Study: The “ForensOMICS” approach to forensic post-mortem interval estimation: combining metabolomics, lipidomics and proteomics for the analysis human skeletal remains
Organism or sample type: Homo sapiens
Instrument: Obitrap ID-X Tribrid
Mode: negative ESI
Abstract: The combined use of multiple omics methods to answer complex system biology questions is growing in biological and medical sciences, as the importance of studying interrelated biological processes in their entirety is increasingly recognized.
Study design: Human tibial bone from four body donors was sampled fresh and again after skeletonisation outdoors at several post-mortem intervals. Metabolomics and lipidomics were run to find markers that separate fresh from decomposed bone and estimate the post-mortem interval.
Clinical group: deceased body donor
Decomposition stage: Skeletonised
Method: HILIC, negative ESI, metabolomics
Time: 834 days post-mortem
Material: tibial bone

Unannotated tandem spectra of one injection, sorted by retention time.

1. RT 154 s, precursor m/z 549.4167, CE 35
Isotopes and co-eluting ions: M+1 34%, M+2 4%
strong	549.417
weak	96.959 / 173.409

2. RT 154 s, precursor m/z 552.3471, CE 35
strong	112.985
medium	83.103 / 206.229 / 365.960

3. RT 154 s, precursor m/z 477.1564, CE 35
strong	405.169 / 441.145 / 477.157
medium	119.156 / 151.997 / 193.030 / 223.866 / 309.925

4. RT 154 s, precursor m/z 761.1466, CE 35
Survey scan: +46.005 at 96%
strong	122.917 / 179.204 / 185.228 / 225.005 / 299.025 / 397.967 / 399.674 / 495.400 / 695.504
medium	124.092

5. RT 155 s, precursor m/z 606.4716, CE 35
strong	100.933 / 112.985 / 134.006 / 145.926 / 171.102 / 199.005 / 250.052 / 420.347 / 466.085 / 483.576 / 570.339

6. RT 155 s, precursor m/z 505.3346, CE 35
strong	441.193 / 505.332
medium	122.997 / 150.982 / 164.926 / 214.206 / 241.159 / 255.232 / 256.236 / 265.849 / 271.240 / 303.309 / 387.433

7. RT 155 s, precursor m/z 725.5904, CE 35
strong	279.234
medium	277.299 / 292.004 / 369.747 / 427.469 / 659.528

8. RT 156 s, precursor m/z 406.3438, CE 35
strong	80.965 / 332.269
medium	154.160 / 355.352

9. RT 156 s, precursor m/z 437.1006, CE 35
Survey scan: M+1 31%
strong	421.070 / 437.101
medium	422.077
weak	85.883 / 164.926 / 242.101 / 421.123

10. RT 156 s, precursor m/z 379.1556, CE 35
strong	174.955
medium	116.928 / 146.960 / 242.942 / 379.156
weak	66.032 / 82.892 / 117.078 / 123.093 / 125.979 / 177.881 / 196.940 / 260.138 / 341.804 / 373.114

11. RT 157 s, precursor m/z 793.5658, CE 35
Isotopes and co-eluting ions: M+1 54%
strong	747.560
medium	504.415 / 522.424
weak	106.013 / 107.939 / 123.092 / 130.086 / 157.799 / 163.089 / 168.113 / 208.753 / 208.796 / 217.168 / 225.284 / 253.181 / 295.780 / 368.355

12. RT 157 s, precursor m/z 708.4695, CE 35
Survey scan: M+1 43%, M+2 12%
strong	708.469
weak	96.960 / 123.046 / 238.023 / 362.744 / 508.916 / 566.013 / 651.021 / 663.447 / 692.313

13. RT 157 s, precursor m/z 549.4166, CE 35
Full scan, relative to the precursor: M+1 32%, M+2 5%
strong	549.417
weak	96.959 / 173.405

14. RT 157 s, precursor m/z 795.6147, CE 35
strong	419.350
medium	123.029 / 146.853 / 148.042 / 189.953 / 195.002 / 236.077 / 738.149 / 749.561 / 787.623
weak	108.898 / 113.039 / 113.984 / 113.989 / 118.044 / 120.148 / 131.090 / 136.051 / 141.109 / 162.159 / 192.951 / 202.020

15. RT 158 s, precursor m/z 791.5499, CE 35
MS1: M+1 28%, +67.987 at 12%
strong	745.545
medium	520.409
weak	92.919 / 151.087 / 185.165 / 239.871 / 452.404 / 550.418 / 586.883 / 660.674

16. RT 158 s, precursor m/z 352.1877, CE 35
strong	210.025 / 231.841 / 238.201 / 259.177 / 333.073 / 347.859

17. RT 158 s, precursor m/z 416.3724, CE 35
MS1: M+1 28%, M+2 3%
strong	84.008
medium	300.161 / 370.295

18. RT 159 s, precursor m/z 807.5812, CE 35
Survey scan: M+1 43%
strong	761.575
medium	504.415 / 522.426 / 552.437 / 761.421
weak	104.086 / 119.104 / 123.087 / 131.056 / 136.058 / 159.194 / 188.999 / 225.007 / 240.781 / 322.141 / 334.308 / 344.020 / 565.254 / 613.551 / 669.222 / 768.012

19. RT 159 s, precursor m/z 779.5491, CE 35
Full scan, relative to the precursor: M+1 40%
strong	733.545
medium	289.262 / 476.386 / 494.392 / 507.821
weak	108.876 / 187.912 / 189.093 / 227.846

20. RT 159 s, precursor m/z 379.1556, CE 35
strong	174.955
medium	146.960 / 379.157
weak	75.974 / 80.008 / 82.906 / 116.928 / 183.834 / 184.881 / 204.981 / 236.921 / 242.942

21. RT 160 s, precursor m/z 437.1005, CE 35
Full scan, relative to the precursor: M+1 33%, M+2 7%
strong	421.069 / 437.100
medium	422.077
weak	134.922 / 164.926 / 200.123 / 219.221

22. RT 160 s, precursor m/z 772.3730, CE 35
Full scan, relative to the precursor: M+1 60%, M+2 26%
strong	100.933 / 158.974 / 462.285
medium	104.142 / 115.920 / 123.113 / 167.130 / 169.136 / 179.825 / 258.790 / 278.738 / 358.374 / 594.381

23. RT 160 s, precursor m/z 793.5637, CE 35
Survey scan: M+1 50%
strong	747.559
medium	504.414 / 522.425
weak	142.841 / 161.008 / 173.996 / 208.007 / 209.006 / 246.837 / 301.129 / 328.358 / 439.498 / 528.457 / 550.032 / 552.435 / 590.298

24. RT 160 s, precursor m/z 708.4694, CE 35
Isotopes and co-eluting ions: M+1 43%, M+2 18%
strong	708.475
weak	107.016 / 156.912 / 181.161 / 311.784 / 690.216

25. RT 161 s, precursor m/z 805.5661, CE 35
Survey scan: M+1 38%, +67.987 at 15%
strong	627.518 / 759.559
medium	520.409 / 703.960
weak	119.133 / 123.915 / 151.087 / 326.105 / 525.061 / 550.419 / 590.631 / 759.625

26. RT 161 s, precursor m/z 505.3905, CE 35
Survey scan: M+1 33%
strong	505.391
weak	77.042 / 96.959 / 105.942 / 211.250 / 234.286 / 384.137 / 441.493

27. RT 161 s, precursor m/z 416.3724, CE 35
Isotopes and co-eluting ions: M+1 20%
strong	84.008
medium	86.993 / 123.136 / 138.978 / 196.898 / 222.758 / 243.878 / 251.032 / 300.169 / 354.024

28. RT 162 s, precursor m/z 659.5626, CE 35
strong	327.288 / 481.298 / 613.393
medium	480.295
weak	89.936 / 366.261 / 375.236 / 376.240 / 443.168 / 463.286 / 494.077 / 502.936 / 534.029

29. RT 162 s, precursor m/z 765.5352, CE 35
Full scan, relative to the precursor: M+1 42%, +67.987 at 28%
strong	719.530
medium	338.694 / 476.383 / 549.110 / 660.993 / 719.377
weak	114.980 / 131.054 / 240.972

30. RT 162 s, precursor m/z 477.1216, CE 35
strong	80.004 / 98.080 / 116.951 / 176.880 / 223.867 / 254.081 / 329.055 / 405.168 / 441.144

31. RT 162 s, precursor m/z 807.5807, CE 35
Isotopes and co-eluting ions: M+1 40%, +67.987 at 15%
strong	761.575
medium	504.414 / 522.424
weak	99.873 / 123.076 / 130.086 / 149.008 / 164.953 / 168.113 / 170.171 / 186.122 / 186.908 / 223.026 / 225.006 / 247.842 / 255.096 / 273.864 / 392.439 / 425.277 / 468.882 / 552.435 / 705.689

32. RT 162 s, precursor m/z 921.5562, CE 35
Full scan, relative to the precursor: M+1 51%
strong	100.933 / 158.974
medium	115.920 / 130.095 / 152.101 / 178.986 / 245.220 / 333.060 / 550.272 / 750.901

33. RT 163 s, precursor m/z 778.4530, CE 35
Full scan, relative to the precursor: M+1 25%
strong	732.448
medium	111.012 / 138.051 / 251.100 / 253.869 / 329.214 / 561.431 / 595.764 / 623.967 / 724.369

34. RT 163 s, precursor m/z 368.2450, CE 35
strong	224.076 / 324.091
medium	181.034 / 183.050 / 199.044 / 268.066 / 296.096
weak	65.013 / 97.064 / 105.006 / 123.090 / 126.170 / 226.019 / 263.736 / 264.035 / 266.014 / 290.060

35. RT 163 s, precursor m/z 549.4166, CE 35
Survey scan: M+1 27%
strong	549.416
weak	96.959 / 136.873 / 210.850 / 225.006 / 233.028 / 266.700 / 281.899 / 304.088 / 398.250

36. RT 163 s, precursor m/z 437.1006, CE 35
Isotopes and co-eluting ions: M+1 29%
strong	437.101
medium	421.069 / 422.078
weak	88.093 / 138.084 / 144.039 / 164.926 / 168.883 / 250.271 / 296.989

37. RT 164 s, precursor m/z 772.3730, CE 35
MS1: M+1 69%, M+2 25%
strong	100.933 / 115.920 / 158.975 / 462.283 / 594.381
medium	90.930 / 93.929 / 101.997 / 107.142 / 145.821 / 147.915 / 167.140 / 208.215 / 266.077 / 369.099 / 390.957 / 714.438

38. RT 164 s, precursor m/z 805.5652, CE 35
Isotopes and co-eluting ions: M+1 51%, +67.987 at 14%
strong	520.409 / 759.560
medium	550.421 / 627.519
weak	130.087 / 147.092 / 151.087 / 174.855 / 230.776 / 249.194 / 394.731 / 425.274 / 502.400 / 528.051

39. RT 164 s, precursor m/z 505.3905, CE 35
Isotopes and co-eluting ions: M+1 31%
strong	505.391
weak	96.959 / 173.404

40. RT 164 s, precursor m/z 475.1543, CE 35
strong	165.055 / 475.156
medium	69.071 / 99.074 / 199.005 / 204.791 / 267.012 / 279.916 / 296.279 / 361.108 / 398.195

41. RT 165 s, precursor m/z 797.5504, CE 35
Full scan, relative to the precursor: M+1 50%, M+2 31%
strong	761.574 / 797.551
medium	130.027 / 146.957 / 147.056 / 243.282 / 408.423 / 504.419 / 522.424 / 550.564 / 664.035 / 759.563
weak	92.912 / 99.098 / 135.849

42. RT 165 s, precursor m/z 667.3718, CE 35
strong	100.933 / 158.975 / 621.457
medium	115.920 / 378.311 / 396.321
weak	85.020 / 87.033 / 101.044 / 120.839 / 123.016 / 123.098 / 298.249 / 323.793 / 362.392 / 411.260 / 426.334

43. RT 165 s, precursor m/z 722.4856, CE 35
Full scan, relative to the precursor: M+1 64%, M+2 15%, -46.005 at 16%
strong	722.491
weak	227.852 / 296.005 / 482.101 / 579.426 / 677.469

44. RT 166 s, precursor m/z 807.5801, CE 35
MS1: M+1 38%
strong	761.575
medium	504.414 / 522.424
weak	151.087 / 165.040 / 186.123 / 223.027 / 225.006 / 244.128 / 248.785 / 249.959 / 425.276 / 467.757 / 534.626 / 552.434 / 604.632 / 629.326 / 629.518 / 676.807 / 678.808 / 761.419 / 790.173

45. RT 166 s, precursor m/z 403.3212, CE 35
strong	88.887 / 127.867 / 131.866 / 218.030 / 230.220 / 246.913 / 341.285 / 357.157 / 385.273

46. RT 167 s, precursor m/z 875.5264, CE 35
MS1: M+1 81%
strong	875.526
medium	615.351
weak	129.021 / 215.857 / 225.111 / 234.126 / 237.112 / 253.722 / 260.953 / 288.789 / 342.188 / 355.175 / 390.270 / 391.769 / 567.324

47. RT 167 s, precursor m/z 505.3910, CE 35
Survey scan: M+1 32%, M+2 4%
strong	505.391
weak	96.959

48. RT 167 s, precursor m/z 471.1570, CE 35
strong	471.157
medium	217.868 / 443.305
weak	75.986 / 96.959 / 116.050 / 139.006 / 147.012 / 320.265 / 335.663 / 408.817 / 427.309

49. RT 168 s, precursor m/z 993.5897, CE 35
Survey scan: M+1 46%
strong	395.241
medium	277.179
weak	115.875 / 123.071 / 133.127 / 138.152 / 200.168 / 261.021 / 278.872 / 333.403 / 352.104 / 449.253 / 947.149

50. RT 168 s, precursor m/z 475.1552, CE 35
strong	165.055 / 475.156
medium	209.044 / 221.866
weak	98.948 / 137.060 / 138.929 / 146.898 / 181.050 / 183.210 / 186.928 / 231.122 / 254.915 / 364.128 / 403.123 / 426.236 / 429.336 / 443.963 / 457.145 / 468.440

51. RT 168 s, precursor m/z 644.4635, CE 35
strong	598.375 / 626.185
medium	77.995 / 106.981 / 117.106 / 162.892 / 168.146 / 173.882 / 308.015 / 480.295 / 508.326 / 527.123 / 598.172 / 608.487
weak	123.098

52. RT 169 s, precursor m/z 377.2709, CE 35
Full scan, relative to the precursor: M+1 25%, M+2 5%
strong	68.992 / 143.919 / 176.123 / 235.004 / 240.194 / 311.933 / 368.010

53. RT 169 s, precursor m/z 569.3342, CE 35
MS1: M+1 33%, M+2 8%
strong	392.235 / 524.331
medium	391.232 / 480.296
weak	125.973 / 159.091 / 191.087 / 215.803 / 218.956 / 268.011 / 280.796 / 307.912 / 319.014 / 538.325

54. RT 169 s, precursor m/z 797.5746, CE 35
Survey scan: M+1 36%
strong	465.302
weak	96.959 / 109.950 / 217.190 / 277.111 / 308.843 / 368.255 / 508.412 / 593.389 / 609.385 / 644.445 / 664.957 / 751.554 / 761.586

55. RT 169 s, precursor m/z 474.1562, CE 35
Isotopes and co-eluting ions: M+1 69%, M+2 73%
strong	474.156
weak	75.873 / 79.881 / 80.093 / 104.025 / 112.062 / 191.918 / 220.867 / 249.973 / 263.749 / 344.881 / 378.863 / 384.947

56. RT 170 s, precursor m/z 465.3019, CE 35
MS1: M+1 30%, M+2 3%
strong	465.302
medium	96.959

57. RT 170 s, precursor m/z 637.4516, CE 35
strong	593.443
medium	193.919 / 242.934 / 336.083 / 415.130

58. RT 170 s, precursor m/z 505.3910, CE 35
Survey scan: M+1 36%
strong	505.391
weak	96.959 / 312.273 / 441.330 / 459.340 / 469.284

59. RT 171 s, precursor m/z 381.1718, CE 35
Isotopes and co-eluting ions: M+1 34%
strong	381.172
medium	99.925 / 116.928
weak	69.966 / 70.999 / 71.014 / 71.902 / 84.938 / 100.933 / 101.051 / 161.814 / 197.153

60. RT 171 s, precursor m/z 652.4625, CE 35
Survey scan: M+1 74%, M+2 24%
strong	607.460
medium	125.096 / 255.232 / 368.228 / 369.232 / 499.362
weak	152.991 / 171.102 / 211.195 / 309.866 / 415.233 / 480.200 / 622.356

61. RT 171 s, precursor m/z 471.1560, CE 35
strong	471.157
medium	139.006 / 217.868 / 407.346 / 425.356
weak	112.845 / 112.985 / 116.050 / 168.114 / 298.197 / 354.236 / 399.122 / 425.306 / 443.303 / 453.147 / 459.022

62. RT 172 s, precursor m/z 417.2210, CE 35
strong	402.109
medium	72.919 / 123.140 / 251.108 / 306.279 / 310.101 / 360.061 / 385.106 / 387.085 / 409.077

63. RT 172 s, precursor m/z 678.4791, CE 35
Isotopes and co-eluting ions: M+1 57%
strong	633.473
medium	100.056 / 142.021 / 248.791 / 251.239 / 475.377
